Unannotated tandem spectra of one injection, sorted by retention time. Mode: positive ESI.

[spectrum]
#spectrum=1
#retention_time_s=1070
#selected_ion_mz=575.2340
Mass|Abund
575.236|100
570.928|7
556.841|7
519.508|7
518.233|17
517.221|24
515.803|7
507.964|7
506.405|7
481.792|7
481.692|8
479.404|8
446.132|7
423.950|7
405.417|7
366.870|6
328.794|6
300.133|7

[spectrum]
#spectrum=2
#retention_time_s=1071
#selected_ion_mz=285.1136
Mass|Abund
285.109|100
283.128|22
274.923|9
269.920|8
267.948|8
260.917|12
256.108|12
251.914|9
247.094|11
245.900|9
242.897|10
234.089|10
225.896|7
194.921|9
159.049|27
152.059|11
146.044|26
130.046|12

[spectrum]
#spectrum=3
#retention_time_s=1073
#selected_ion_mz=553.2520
Mass|Abund
553.247|100
497.240|3
496.244|10
495.241|40
437.236|4

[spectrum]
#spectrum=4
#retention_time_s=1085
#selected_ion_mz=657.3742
Mass|Abund
657.374|100
655.132|3
637.807|4
592.743|4
581.254|5
550.248|4
541.773|4
536.630|5
514.247|5
502.855|4
274.106|3
240.133|5

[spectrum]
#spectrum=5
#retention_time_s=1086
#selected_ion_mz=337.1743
Mass|Abund
337.172|100
317.940|49
307.898|23
306.904|27
299.936|26
299.887|38
296.913|27
295.915|36
294.920|44
291.901|24
290.921|28
290.892|47
284.891|24
277.891|37
276.907|86
272.886|34
263.184|25
196.084|36

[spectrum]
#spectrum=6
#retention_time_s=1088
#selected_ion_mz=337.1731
Mass|Abund
337.169|100
319.915|11
317.942|17
312.930|17
300.894|10
294.923|32
293.911|8
290.899|22
283.902|9
278.908|9
277.908|14
277.102|12
276.912|15
272.890|15
264.879|9
258.897|20
233.064|10
131.071|8

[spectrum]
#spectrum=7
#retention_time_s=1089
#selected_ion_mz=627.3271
Mass|Abund
619.842|29
575.375|36
570.311|28
569.323|100
564.258|33
559.529|29
555.295|31
550.308|36
505.467|28
496.789|31
493.035|31
462.250|32
286.158|29
237.166|31
215.136|42
211.154|30
197.043|32
159.099|37

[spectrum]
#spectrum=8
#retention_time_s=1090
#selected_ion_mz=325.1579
Mass|Abund
325.157|100
295.905|7
292.237|9
286.882|8
285.281|10
284.241|7
281.880|7
276.915|7
272.885|7
267.274|7
264.898|14
263.882|12
256.876|6
247.874|9
245.883|10
244.873|7
226.970|7
203.173|7

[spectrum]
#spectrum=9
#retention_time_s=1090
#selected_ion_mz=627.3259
Mass|Abund
627.319|100
613.292|2
597.797|2
571.324|2
570.303|3
570.241|2
569.312|8
560.988|2
548.789|2
495.784|2
483.200|2
437.492|2
415.207|2
412.842|2
387.166|2
332.845|2
270.106|2
151.100|2

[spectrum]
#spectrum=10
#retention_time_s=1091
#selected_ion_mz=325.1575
Mass|Abund
325.156|100
322.146|5
310.856|6
296.884|5
290.908|4
286.946|5
285.285|7
281.880|5
272.892|4
271.863|6
267.273|10
264.890|5
258.911|4
245.877|8
236.870|5
177.107|5
160.051|4
147.041|5

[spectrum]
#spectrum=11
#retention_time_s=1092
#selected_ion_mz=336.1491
Mass|Abund
336.147|100
333.141|12
317.934|22
312.935|12
299.922|11
298.893|17
294.919|35
290.899|13
282.885|12
278.911|12
277.910|18
276.909|74
272.882|20
268.924|13
260.910|17
259.896|12
258.898|20
196.095|14

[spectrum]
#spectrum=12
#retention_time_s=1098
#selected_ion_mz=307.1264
Mass|Abund
307.126|100
287.916|9
286.929|10
282.907|11
277.080|11
268.919|10
264.915|11
250.909|9
245.892|12
231.932|12
228.118|9
225.091|17
221.923|14
203.080|12
181.066|14
159.046|13
146.041|14
111.022|10

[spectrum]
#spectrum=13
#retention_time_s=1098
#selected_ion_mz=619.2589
Mass|Abund
619.255|100
580.186|8
578.363|8
567.231|7
562.968|8
561.235|20
553.081|8
529.306|9
516.747|5
469.872|10
464.864|7
458.808|8
446.854|6
428.852|6
392.806|5
312.935|7
133.067|6

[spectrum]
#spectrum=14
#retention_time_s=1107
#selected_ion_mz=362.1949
Mass|Abund
362.193|100
340.226|7
336.884|9
323.850|7
320.826|7
319.912|8
315.855|7
311.877|7
302.245|7
301.877|12
282.898|9
277.885|12
276.915|7
244.885|8
209.053|7
194.907|7
160.055|8
120.051|7

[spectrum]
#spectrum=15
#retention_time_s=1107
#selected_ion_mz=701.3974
Mass|Abund
701.389|100
684.680|7
635.182|5
516.093|7
481.270|7
459.318|7
458.104|7
428.856|6
317.148|7

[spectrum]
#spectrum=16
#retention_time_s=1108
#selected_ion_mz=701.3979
Mass|Abund
701.389|100
663.021|3
637.848|3
620.425|3
619.858|3
614.586|3
607.393|3
602.739|3
576.763|3
572.740|3
550.139|3
549.412|4
530.850|2
276.049|3
258.727|4
211.114|2

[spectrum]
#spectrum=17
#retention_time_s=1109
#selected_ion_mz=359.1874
Mass|Abund
359.186|100
337.379|20
337.211|20
332.906|21
331.381|21
329.879|22
321.900|19
313.853|21
311.810|20
304.377|21
296.935|20
293.884|19
292.895|34
290.903|24
284.143|19
281.896|22
271.883|20
231.851|19

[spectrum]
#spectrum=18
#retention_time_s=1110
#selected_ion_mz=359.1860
Mass|Abund
359.181|100
330.876|31
327.881|33
320.880|41
306.910|27
299.910|43
290.894|46
289.869|30
288.902|32
281.882|37
271.785|28
269.911|25
254.152|44
245.893|25
233.075|28
189.046|32
174.072|28
151.077|26

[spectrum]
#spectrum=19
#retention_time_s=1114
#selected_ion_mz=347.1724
Mass|Abund
335.967|52
328.156|48
327.206|47
291.903|41
290.898|100
288.945|41
284.874|56
278.946|43
263.876|60
245.873|51
242.907|42
234.899|42
222.953|76
215.886|47
203.017|53
200.946|43
197.908|41
185.907|62

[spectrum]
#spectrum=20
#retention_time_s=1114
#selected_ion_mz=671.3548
Mass|Abund
631.710|76
616.414|100
614.315|51
613.350|99
605.955|76
584.787|76
580.410|78
577.750|80
537.058|82
498.273|84
390.364|80
155.096|83

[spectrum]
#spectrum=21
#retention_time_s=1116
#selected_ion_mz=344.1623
Mass|Abund
342.382|56
334.729|52
322.894|50
311.880|50
309.203|55
304.210|50
303.244|50
293.720|55
289.151|51
263.891|48
244.857|58
243.915|54
227.107|49
177.078|51
159.048|100
152.064|52
146.040|77
137.037|58

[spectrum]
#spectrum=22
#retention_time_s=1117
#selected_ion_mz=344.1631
Mass|Abund
344.159|100
328.886|32
325.691|30
318.908|41
312.897|49
290.900|44
279.913|27
277.746|27
272.910|33
271.124|41
268.891|43
236.881|27
233.069|51
225.901|39
212.939|35
159.049|68
146.039|43
121.068|28

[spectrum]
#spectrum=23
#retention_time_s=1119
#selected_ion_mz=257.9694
Mass|Abund
252.945|12
250.947|12
236.932|11
235.947|13
234.952|73
218.934|12
217.938|11
216.943|44
214.917|10
212.920|16
200.941|11
200.919|9
199.935|10
198.930|100
194.914|21
180.923|11
158.931|11
140.921|10

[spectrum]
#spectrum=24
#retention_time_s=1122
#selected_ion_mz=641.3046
Mass|Abund
641.295|100
584.294|12
583.297|23
549.803|4
529.090|4
512.067|5
465.886|6
464.875|6
458.933|4
446.878|5
433.305|4
430.856|4
410.845|9
399.264|4
351.876|6
350.875|4
332.871|6
215.929|4

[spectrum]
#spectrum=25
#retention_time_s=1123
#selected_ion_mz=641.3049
Mass|Abund
641.303|100
603.057|2
593.923|2
586.281|2
584.290|9
583.297|13
539.273|2
529.382|2
525.293|2
518.294|2
498.304|2
446.857|3
429.853|2
428.856|3
410.840|3
392.863|4
392.823|2
350.886|2

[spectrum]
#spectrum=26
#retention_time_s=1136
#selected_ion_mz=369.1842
Mass|Abund
369.181|100
366.855|9
360.369|7
359.871|7
354.890|14
336.878|11
328.859|7
325.372|8
311.902|7
306.908|7
303.345|7
300.860|10
298.180|7
285.858|7
279.910|9
227.023|9
212.924|11
193.950|10

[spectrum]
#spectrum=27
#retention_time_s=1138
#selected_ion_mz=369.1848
Mass|Abund
369.183|100
355.292|5
354.886|10
336.873|8
330.885|6
318.870|6
314.857|5
306.914|5
302.919|5
301.868|7
289.896|7
288.837|5
269.926|5
254.875|6
247.118|5
227.108|5
225.901|5
222.882|5

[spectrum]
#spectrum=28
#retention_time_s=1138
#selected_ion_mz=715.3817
Mass|Abund
712.867|88
658.348|53
640.924|81
636.668|89
596.417|100
580.724|60
571.755|86
539.328|89
243.133|88
213.084|81

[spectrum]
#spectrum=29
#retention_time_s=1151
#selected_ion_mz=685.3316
Mass|Abund
685.324|100
649.280|6
640.636|7
628.299|5
627.314|5
613.412|6
600.722|5
538.750|6
518.778|6
517.307|6
474.316|6
446.485|7
388.865|7
374.192|5
282.179|7
201.121|6
197.122|6
175.084|4

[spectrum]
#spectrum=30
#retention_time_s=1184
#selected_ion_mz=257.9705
Mass|Abund
252.958|10
236.941|9
235.956|9
234.951|55
232.930|10
217.941|9
216.940|45
214.917|17
212.922|15
208.923|9
205.911|12
200.928|16
198.931|100
194.905|13
180.923|14
158.928|18
155.919|10
140.917|25

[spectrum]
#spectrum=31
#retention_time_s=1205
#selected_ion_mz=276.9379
Mass|Abund
257.962|25
252.963|16
252.924|8
239.956|9
235.947|8
234.952|72
218.938|14
216.938|100
208.916|10
200.929|10
199.930|17
198.934|89
194.906|11
184.957|8
180.944|14
162.938|9
153.920|8
134.948|10

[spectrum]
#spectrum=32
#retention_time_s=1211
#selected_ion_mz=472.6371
Mass|Abund
446.853|9
338.083|15
336.067|10
333.093|12
320.072|12
274.069|14
265.032|12
235.019|15
231.042|20
189.066|11
177.033|31
160.042|63
144.082|11
143.082|100
132.043|16
122.029|15
115.049|15
114.040|8

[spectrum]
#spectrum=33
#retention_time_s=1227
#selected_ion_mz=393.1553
Mass|Abund
393.153|74
368.200|8
363.883|9
359.895|18
350.869|9
349.886|10
332.852|12
320.898|8
284.062|12
278.983|13
250.051|12
205.016|10
200.028|12
199.023|100
197.028|9
196.033|9
194.120|9
181.010|18

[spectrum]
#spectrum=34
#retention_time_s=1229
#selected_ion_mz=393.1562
Mass|Abund
393.153|100
354.890|10
350.859|10
334.358|7
321.103|7
293.064|7
284.075|14
275.070|19
200.024|11
199.062|10
199.024|84
196.143|8
194.127|8
181.011|22
179.105|11
174.027|11
141.016|17
137.062|7

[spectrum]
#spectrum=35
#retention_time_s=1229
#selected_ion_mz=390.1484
Mass|Abund
364.915|12
346.902|16
328.898|12
293.081|54
285.074|12
284.074|100
282.874|15
275.066|68
262.079|13
199.022|89
196.017|20
195.143|23
194.131|14
193.122|15
187.008|29
174.025|15
153.090|16
141.017|13

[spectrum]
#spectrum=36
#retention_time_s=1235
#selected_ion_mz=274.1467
Mass|Abund
274.147|55
257.968|15
256.136|60
252.963|13
235.948|14
234.952|98
228.139|18
223.073|18
217.947|15
216.942|100
212.918|13
199.932|13
198.933|91
180.943|13
172.077|17
160.076|13
158.928|14
110.976|17

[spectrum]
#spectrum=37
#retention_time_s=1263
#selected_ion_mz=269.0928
Mass|Abund
269.091|100
257.992|4
254.885|4
231.051|5
213.042|4
212.034|5
194.914|7
189.071|5
159.092|5
152.953|5
146.064|4
145.083|4
142.060|4
142.017|5
131.069|8
130.067|21
115.058|4
97.990|4

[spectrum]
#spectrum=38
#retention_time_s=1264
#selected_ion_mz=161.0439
Mass|Abund
161.040|82
159.089|23
159.005|21
156.013|88
152.037|76
149.121|30
134.948|31
134.019|37
132.082|24
131.070|30
130.100|22
130.063|100
124.984|25
124.968|20
115.970|26
112.007|34
97.958|36
88.955|21

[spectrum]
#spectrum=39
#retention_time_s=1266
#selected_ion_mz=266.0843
Mass|Abund
266.082|30
259.076|66
248.057|21
247.111|25
241.067|100
239.951|21
230.051|58
221.922|30
212.042|47
188.073|33
170.057|32
159.090|20
146.061|45
144.073|20
142.017|27
130.066|95
109.989|21
97.996|52

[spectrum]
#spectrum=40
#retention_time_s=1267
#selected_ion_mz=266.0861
Mass|Abund
259.076|28
245.074|24
243.925|21
241.064|100
229.107|28
213.798|21
212.039|36
203.908|27
200.957|32
188.070|28
181.070|34
176.898|21
170.060|34
131.074|33
130.067|95
119.881|20
104.103|20
97.991|21

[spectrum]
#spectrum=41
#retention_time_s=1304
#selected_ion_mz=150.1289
Mass|Abund
150.131|57
136.108|5
135.977|6
135.105|100
134.947|22
134.096|19
133.982|14
130.003|10
128.022|6
124.975|7
122.099|6
121.092|10
120.083|15
116.935|22
115.977|7
108.078|10
100.958|7
97.951|5

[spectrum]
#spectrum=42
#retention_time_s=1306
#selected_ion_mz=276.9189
Mass|Abund
274.945|11
257.970|16
252.961|10
236.953|14
235.951|22
234.954|72
222.947|9
218.938|12
217.936|9
216.940|100
213.930|16
199.928|9
198.931|60
197.908|9
194.917|12
180.946|18
180.922|18
134.939|9

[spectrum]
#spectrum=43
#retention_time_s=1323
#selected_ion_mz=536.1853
Mass|Abund
492.204|14
426.840|14
394.102|36
392.839|14
351.117|14
350.121|47
307.115|18
304.106|14
201.067|12
175.091|24
174.058|24
160.040|28
147.096|12
144.084|21
143.083|100
132.046|16
128.052|27
118.040|14

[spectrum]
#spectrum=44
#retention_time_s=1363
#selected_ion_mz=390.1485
Mass|Abund
359.007|53
347.892|42
328.883|50
302.130|36
301.900|30
293.090|64
284.075|84
275.066|99
217.124|46
214.071|29
205.062|32
199.021|100
196.062|37
196.014|34
194.129|31
156.011|34
152.977|28
115.041|32

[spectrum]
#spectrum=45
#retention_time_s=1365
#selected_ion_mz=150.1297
Mass|Abund
150.129|100
137.114|6
136.105|17
135.103|65
134.939|18
134.097|35
133.986|9
121.084|13
120.934|6
120.079|17
116.935|12
111.009|6
110.970|5
106.064|6
105.059|8

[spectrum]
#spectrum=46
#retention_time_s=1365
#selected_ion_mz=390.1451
Mass|Abund
364.903|29
346.898|31
312.871|23
302.125|29
293.078|92
285.072|45
284.076|100
275.070|58
262.082|25
217.121|37
214.111|24
205.061|25
199.021|95
194.131|32
187.001|25
180.977|23
153.096|25
152.984|26

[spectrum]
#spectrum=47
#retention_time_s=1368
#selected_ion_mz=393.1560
Mass|Abund
393.151|100
354.885|10
336.894|9
336.870|9
314.832|6
303.101|6
269.096|6
233.087|8
218.127|12
217.120|61
215.068|9
214.103|9
200.019|8
199.022|57
181.016|11
149.097|14
141.016|7
135.083|9

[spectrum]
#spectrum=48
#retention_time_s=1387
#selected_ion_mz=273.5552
Mass|Abund
269.916|11
261.915|10
258.921|14
257.969|15
252.962|13
234.953|87
228.933|11
222.942|11
216.941|100
214.916|15
204.882|10
203.916|12
199.933|21
198.930|85
180.947|12
178.958|12
158.929|10
152.952|11

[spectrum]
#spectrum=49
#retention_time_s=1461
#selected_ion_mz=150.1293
Mass|Abund
150.127|100
136.107|28
135.106|92
134.940|5
134.097|32
122.098|5
120.081|10
116.930|10
115.972|5
107.073|11

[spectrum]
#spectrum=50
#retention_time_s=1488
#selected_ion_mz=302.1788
Mass|Abund
302.175|82
286.173|7
285.165|28
284.166|100
262.898|6
257.173|14
256.171|49
248.934|6
230.930|7
224.886|6
214.920|10
212.919|5
194.910|15
184.076|7
173.081|6
172.076|17
160.074|6
159.068|13

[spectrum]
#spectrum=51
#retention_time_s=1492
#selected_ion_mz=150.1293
Mass|Abund
150.128|70
136.110|8
135.104|100
134.943|8
134.096|31
132.085|8
132.012|10
130.010|5
121.091|8
120.081|34
116.931|14
115.970|11
110.977|9
107.072|8
106.963|13
105.066|6
97.964|9
88.954|5

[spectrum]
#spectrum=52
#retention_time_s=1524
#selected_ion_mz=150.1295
Mass|Abund
150.128|67
139.007|7
136.106|14
135.161|5
135.105|100
134.938|14
134.097|18
120.084|8
116.933|8
115.975|7
107.073|6
106.066|8
101.967|7
96.037|6
92.024|7
91.906|6
91.054|6
54.057|7

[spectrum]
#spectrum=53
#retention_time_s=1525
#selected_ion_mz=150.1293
Mass|Abund
150.126|72
145.977|9
136.109|27
135.104|100
134.943|12
134.097|33
121.080|7
120.083|19
119.072|7
116.931|5
92.028|7

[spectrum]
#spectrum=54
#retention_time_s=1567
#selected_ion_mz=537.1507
Mass|Abund
466.101|11
399.076|18
398.077|100
350.103|17
340.065|10
336.104|7
326.102|10
296.067|10
270.080|12
239.044|15
199.043|7
182.024|45
171.062|9
168.114|6
165.063|45
162.055|13
160.050|6
143.084|8

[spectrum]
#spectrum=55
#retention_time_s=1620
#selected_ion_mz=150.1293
Mass|Abund
150.129|67
146.970|5
136.106|9
135.105|100
134.942|19
134.095|34
125.990|5
120.083|17
118.070|5
116.930|16
110.005|4
107.066|5
106.967|5
106.070|5
102.925|5
88.955|6

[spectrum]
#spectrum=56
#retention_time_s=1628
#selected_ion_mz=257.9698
Mass|Abund
257.966|20
252.960|27
235.948|25
235.929|11
234.953|63
230.929|20
217.938|18
216.943|49
215.889|12
214.919|13
212.919|25
208.926|12
198.931|100
194.912|17
185.910|20
180.920|12
158.927|23
140.917|25

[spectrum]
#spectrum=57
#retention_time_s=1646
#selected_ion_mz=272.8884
Mass|Abund
269.914|9
260.919|12
257.969|12
252.926|9
244.949|16
242.905|15
234.951|69
226.937|10
222.893|10
221.914|15
216.943|82
214.922|20
204.924|17
200.898|9
198.931|100
196.923|9
194.905|14
164.951|10

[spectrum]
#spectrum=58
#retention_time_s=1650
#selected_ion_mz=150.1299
Mass|Abund
150.128|60
148.113|6
137.999|6
136.108|17
135.103|100
134.942|7
134.097|26
130.007|7
128.029|5
123.097|5
121.089|15
120.080|12
118.989|5
116.930|6
108.095|5
105.033|5
97.956|6
84.110|5

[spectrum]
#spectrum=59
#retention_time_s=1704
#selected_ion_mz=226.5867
Mass|Abund
216.076|25
215.077|100
207.987|9
206.073|31
197.064|15
191.934|22
190.920|9
184.965|29
182.939|10
177.124|16
166.959|16
164.927|14
163.121|16
156.973|12
148.947|10
138.968|12
135.078|18
98.976|12

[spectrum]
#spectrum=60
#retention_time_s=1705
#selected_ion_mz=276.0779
Mass|Abund
258.968|13
257.966|43
244.906|8
239.950|14
236.951|18
234.953|100
224.907|9
218.940|13
217.943|24
216.941|53
206.084|10
199.924|12
198.933|49
197.070|9
195.932|9
180.950|14
149.053|10
138.967|14

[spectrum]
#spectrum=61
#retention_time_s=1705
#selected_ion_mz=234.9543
Mass|Abund
219.073|5
217.090|7
217.061|6
216.934|6
215.076|100
206.070|62
198.990|5
198.932|7
197.067|56
186.118|5
177.127|7
175.070|6
163.114|7
147.082|7
135.081|8
126.969|5
110.974|10
98.979|9

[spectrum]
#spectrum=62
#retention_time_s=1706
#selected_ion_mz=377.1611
Mass|Abund
377.156|81
375.106|6
320.880|5
305.105|5
285.080|5
276.073|7
263.057|7
217.030|5
200.026|10
199.023|100
181.009|15
170.998|6
152.984|11
141.019|18
126.970|7
110.976|9
98.975|7
97.027|8

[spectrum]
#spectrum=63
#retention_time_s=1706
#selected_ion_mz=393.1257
Mass|Abund
381.017|14
377.895|11
374.158|13
371.989|19
356.145|13
294.087|14
287.094|12
285.082|86
276.076|100
267.070|19
264.079|22
263.089|15
215.072|16
197.069|12
196.014|21
187.002|17
170.999|16
143.004|11

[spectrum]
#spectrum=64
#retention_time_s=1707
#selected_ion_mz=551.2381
Mass|Abund
411.131|7
374.651|13
374.149|38
373.094|6
365.141|8
294.089|11
286.082|7
285.081|100
284.030|9
276.077|32
267.068|10
264.077|11
215.076|21
214.988|10
206.071|17
197.069|11
196.014|6
141.017|8

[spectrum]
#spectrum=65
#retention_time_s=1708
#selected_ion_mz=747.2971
Mass|Abund
571.214|23
571.151|19
570.711|33
570.197|51
569.156|100
551.139|30
509.134|19
482.145|17
481.142|44
411.130|17
402.127|60
393.121|49
330.999|34
318.994|17
313.059|19
275.006|31
242.980|17
214.987|56

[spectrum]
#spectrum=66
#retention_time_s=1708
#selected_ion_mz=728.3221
Mass|Abund
462.665|8
462.161|25
393.123|10
378.160|11
377.159|65
375.154|9
374.150|100
373.096|22
286.078|10
285.082|48
276.077|35
267.069|13
254.079|9
206.071|7
199.022|25
197.068|7
196.013|12
187.008|8

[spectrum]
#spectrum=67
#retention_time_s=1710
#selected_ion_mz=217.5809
Mass|Abund
215.075|100
206.071|36
203.035|10
201.079|11
197.068|72
176.058|14
174.061|11
167.052|13
166.067|10
163.109|17
149.098|10
147.088|16
135.080|11
126.972|23
124.992|10
121.060|10
110.974|16
98.976|10

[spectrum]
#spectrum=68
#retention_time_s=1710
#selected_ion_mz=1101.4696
Mass|Abund
748.288|46
747.288|91
569.151|100
551.146|46
509.135|38
481.136|34
479.125|28
453.147|27
411.130|21
403.128|26
402.128|75
394.126|24
393.123|88
391.018|59
373.011|19
354.995|20
330.999|42
214.988|20

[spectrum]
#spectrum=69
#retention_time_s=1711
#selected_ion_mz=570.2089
Mass|Abund
481.132|16
402.128|100
393.122|67
392.070|23
282.058|24
264.053|24
262.035|24
255.045|18
243.046|19
225.039|15
224.012|16
214.987|24
210.001|16
205.987|26
201.997|17
188.985|16
179.985|19
174.991|22

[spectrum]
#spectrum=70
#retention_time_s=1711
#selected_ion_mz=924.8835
Mass|Abund
923.017|28
922.012|100
748.292|5
747.800|7
747.288|8
571.201|5
570.700|11
570.211|8
481.140|3
402.128|16
394.129|5
393.123|11

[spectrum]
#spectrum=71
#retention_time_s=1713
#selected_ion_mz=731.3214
Mass|Abund
378.159|23
377.160|100
375.154|19
375.108|7
374.651|51
374.148|43
373.098|13
294.093|9
285.084|54
276.080|15
264.082|10
255.058|8
215.073|12
214.983|7
206.070|9
200.026|7
199.022|37
187.008|8

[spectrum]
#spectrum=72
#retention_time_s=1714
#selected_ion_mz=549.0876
Mass|Abund
374.150|38
373.097|16
365.152|11
307.129|7
294.086|14
285.081|100
284.029|7
276.080|18
267.069|10
264.079|9
215.076|18
214.982|9
206.069|16
196.976|10
196.013|29
187.005|7
158.994|9
115.038|7

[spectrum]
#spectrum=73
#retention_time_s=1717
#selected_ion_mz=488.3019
Mass|Abund
488.302|100
464.876|19
448.858|23
447.849|11
446.864|29
437.265|10
431.840|12
428.854|14
414.279|12
413.267|17
410.832|23
393.840|14
392.830|13
374.822|12
351.889|11
332.869|23
316.845|11
314.855|14

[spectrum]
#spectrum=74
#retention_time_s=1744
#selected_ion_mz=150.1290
Mass|Abund
150.128|80
137.978|5
137.138|6
136.108|11
135.104|100
134.940|8
134.097|29
130.005|8
127.966|5
124.976|5
121.083|5
120.945|5
120.079|15
116.930|11
107.971|5
107.075|5
106.998|5
97.958|8

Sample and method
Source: Homo sapiens
MS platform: maXis
Study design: Metabolomics of human cystic fibrosis lung tissue samples analysed by mass spectrometry.
Method: maXis instrument
Clinical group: cystic fibrosis
Material: lung tissue
Data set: CysticFibrosis LungTissue
MassIVE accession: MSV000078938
